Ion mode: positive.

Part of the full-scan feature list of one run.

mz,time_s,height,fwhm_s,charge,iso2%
922.955,204,1.1e4,4,-,-
830.951,204,6.1e3,2,-,-
834.360,204,5.9e3,4,-,-
926.832,204,5.4e3,3,-,-
425.667,204,7.1e4,2,-,-
411.192,204,5.2e4,2,1,6
426.672,204,4.2e4,2,-,-
509.140,204,1.7e4,2,1,37
463.143,204,1.7e4,2,1,41
447.387,204,1.7e4,2,-,-
427.667,204,1.3e4,1,-,-
855.372,204,1.2e4,2,-,-
857.373,204,9.5e3,2,-,-
526.126,204,7.0e3,2,-,-
377.183,204,1.6e4,2,1,34
126.128,204,1.4e4,2,-,-
389.211,204,7.1e3,2,-,-
511.328,205,1.3e4,2,2,-
239.966,205,7.4e3,3,-,-
513.803,205,6.5e3,2,2,-
203.063,206,1.4e4,2,1,-
140.998,206,7.4e3,3,-,-
272.936,206,7.3e3,2,-,-
411.379,207,5.2e4,2,1,17
363.167,207,2.0e4,2,1,27
397.176,207,1.7e4,2,-,-
533.340,207,1.4e4,2,2,-
411.538,207,1.3e4,1,-,-
415.168,207,1.2e4,2,-,-
845.314,207,9.1e3,2,-,-
495.124,207,8.1e3,2,1,38
535.815,207,7.7e3,2,2,-
603.290,207,5.9e3,2,1,-
752.901,207,5.3e3,2,2,-
555.353,208,1.7e4,2,2,-
197.172,208,1.0e4,174,-,-
617.306,209,1.3e4,2,1,-
557.831,209,8.9e3,2,2,-
304.248,209,9.1e3,2,1,-
184.003,209,1.4e4,125,-,-
237.002,210,5.1e3,3,-,-
577.367,210,1.7e4,2,-,-
142.976,210,3.3e4,102,-,-
331.210,210,9.0e3,4,1,-
579.847,210,8.6e3,2,2,-
156.041,211,9.2e3,126,-,-
98.983,211,5.7e3,2,-,-
425.187,211,6.6e4,1,1,-
298.045,211,4.7e4,1,-,-
362.890,211,2.3e4,3,-,-
198.940,211,1.7e4,1,-,-
188.918,211,1.1e4,2,-,-
231.907,211,8.0e3,13,-,-
273.956,211,7.8e3,3,-,-
101.950,211,7.5e3,99,-,-
151.035,211,7.4e3,29,-,-
599.382,212,1.7e4,2,2,-
601.860,212,7.1e3,2,2,-
171.150,213,1.6e4,2,-,-
621.392,213,1.5e4,2,2,-
623.870,213,6.4e3,2,2,-
260.166,214,2.6e4,2,-,-
239.966,214,7.8e3,10,-,-
678.776,214,5.0e3,2,-,-
848.211,214,5.0e3,2,-,-
279.092,214,9.4e3,110,-,-
678.569,214,5.5e3,2,-,-
643.404,214,1.1e4,3,2,-
645.887,214,5.8e3,1,-,-
457.270,215,5.7e4,2,1,-
272.936,215,9.0e3,7,-,-
479.251,215,7.1e3,2,-,-
476.909,216,1.1e4,2,3,-
291.517,216,4.8e4,2,1,-
695.881,216,2.1e4,2,2,-
399.228,216,1.4e4,2,1,-
665.417,216,1.4e4,2,2,-
706.871,216,9.0e3,2,2,-
714.854,216,8.8e3,2,2,-
613.342,216,6.8e3,2,2,-
667.895,216,5.5e3,2,2,-
449.625,216,5.4e3,2,-,-
421.209,216,5.1e3,2,-,-
432.200,216,6.2e3,2,-,-
149.060,217,1.5e4,2,1,-
687.429,217,1.3e4,2,2,-
118.065,217,9.2e3,67,-,-
464.298,217,8.0e3,2,3,-
689.907,217,5.7e3,3,-,-
465.948,218,5.8e3,2,3,-
312.154,218,5.1e3,3,-,-
709.445,219,1.2e4,2,2,-
478.976,219,9.5e3,2,3,-
480.626,219,8.4e3,2,3,-
711.926,219,5.4e3,2,2,-
473.302,219,5.2e3,1,-,-
112.978,219,1.5e4,115,-,-
603.290,219,5.4e3,3,-,-
495.302,219,9.4e3,2,3,-
272.936,219,8.3e3,2,-,-
493.649,220,1.3e4,2,3,-
731.459,220,1.1e4,2,2,-
487.975,220,5.6e3,2,3,-
509.976,221,1.0e4,2,3,-
753.469,221,9.4e3,3,-,-
737.404,221,9.1e3,3,-,-
884.881,221,7.3e3,3,-,-
502.648,221,5.9e3,2,-,-
508.327,221,1.4e4,2,3,-
239.969,221,7.9e3,2,-,-
884.676,221,7.7e3,3,-,-
737.235,221,7.5e3,2,3,-
884.479,221,6.3e3,2,-,-
737.735,221,5.0e3,3,-,-
523.002,222,1.7e4,2,3,-
524.652,222,1.1e4,2,3,-
775.481,222,8.8e3,2,2,-
236.999,222,5.4e3,7,-,-
272.936,223,7.9e3,2,-,-
532.002,223,5.0e3,2,3,-
537.680,223,1.8e4,3,3,-
539.328,223,1.4e4,2,3,-
797.493,223,7.6e3,3,2,-
554.004,224,1.5e4,2,3,-
552.354,224,2.2e4,2,3,-
197.173,224,1.2e4,30,-,-
819.507,224,7.4e3,2,2,-
546.677,224,6.7e3,2,3,-
337.224,225,6.8e3,2,-,-
272.933,225,8.3e3,2,-,-
567.027,225,2.1e4,2,3,-
568.681,225,1.4e4,2,3,-
841.521,225,7.4e3,2,-,-
633.300,225,7.1e3,2,1,-
561.354,225,5.4e3,2,3,-
326.084,225,5.9e3,2,1,-
440.247,226,5.9e3,2,-,-
581.702,226,2.2e4,2,3,-
583.352,226,1.5e4,2,3,-
81.521,226,1.2e4,97,-,-
863.534,226,6.7e3,2,2,-
761.584,226,1.2e4,16,3,-
914.489,226,1.1e4,3,-,-
914.094,227,2.1e4,2,-,-
914.294,227,1.8e4,2,-,-
761.749,227,1.7e4,2,3,-
913.891,227,1.4e4,3,1,-
914.693,227,6.9e3,3,-,-
913.691,227,6.5e3,3,-,-
768.235,227,5.1e3,2,2,-
167.085,227,3.4e4,2,-,-
596.381,227,2.1e4,2,3,-
598.030,227,1.4e4,2,3,-
885.547,227,6.2e3,2,2,-
152.061,227,5.1e3,2,-,-
385.147,228,1.6e4,2,1,-
612.703,228,1.2e4,2,3,-
907.560,228,6.9e3,2,2,-
124.087,228,6.6e3,36,-,-
611.053,228,2.1e4,2,3,-
461.149,228,1.0e4,2,-,-
177.954,228,5.6e3,16,-,-
625.730,229,1.9e4,2,3,-
627.379,229,1.1e4,2,3,-
391.162,229,6.5e3,2,-,-
929.565,229,5.8e3,2,2,-
204.174,229,5.6e3,3,-,-
167.013,229,1.2e4,2,-,-
165.046,229,6.1e3,2,-,-
485.066,229,5.4e3,2,-,-
198.185,230,3.6e4,130,-,-
640.405,230,1.7e4,2,3,-
642.054,230,1.1e4,2,3,-
141.001,230,8.5e3,85,-,-
239.966,230,8.4e3,20,1,-
486.049,230,6.8e3,2,2,-
486.301,230,6.2e3,2,-,-
642.727,230,6.2e3,2,-,-
951.584,230,5.6e3,2,2,-
484.814,230,5.3e3,2,-,-
255.945,230,1.4e4,103,-,-
496.071,230,8.3e3,3,-,-
498.297,230,5.2e3,1,-,-
758.567,230,2.1e4,22,-,-
655.080,230,1.6e4,2,3,-
656.729,230,1.0e4,2,3,-
495.821,230,9.0e3,2,2,-
272.936,230,8.2e3,6,-,-
218.151,231,5.4e3,23,-,-
165.070,231,3.6e4,2,-,-
152.063,231,2.7e4,2,1,-
361.199,231,1.2e4,2,-,-
507.078,231,1.1e4,2,-,-
506.829,231,1.0e4,2,2,-
508.063,231,1.0e4,2,2,-
166.076,231,9.6e3,2,-,-
671.742,231,9.6e3,2,-,-
508.312,231,9.3e3,2,-,-
256.168,231,6.3e3,2,-,-
995.613,231,5.3e3,3,2,-
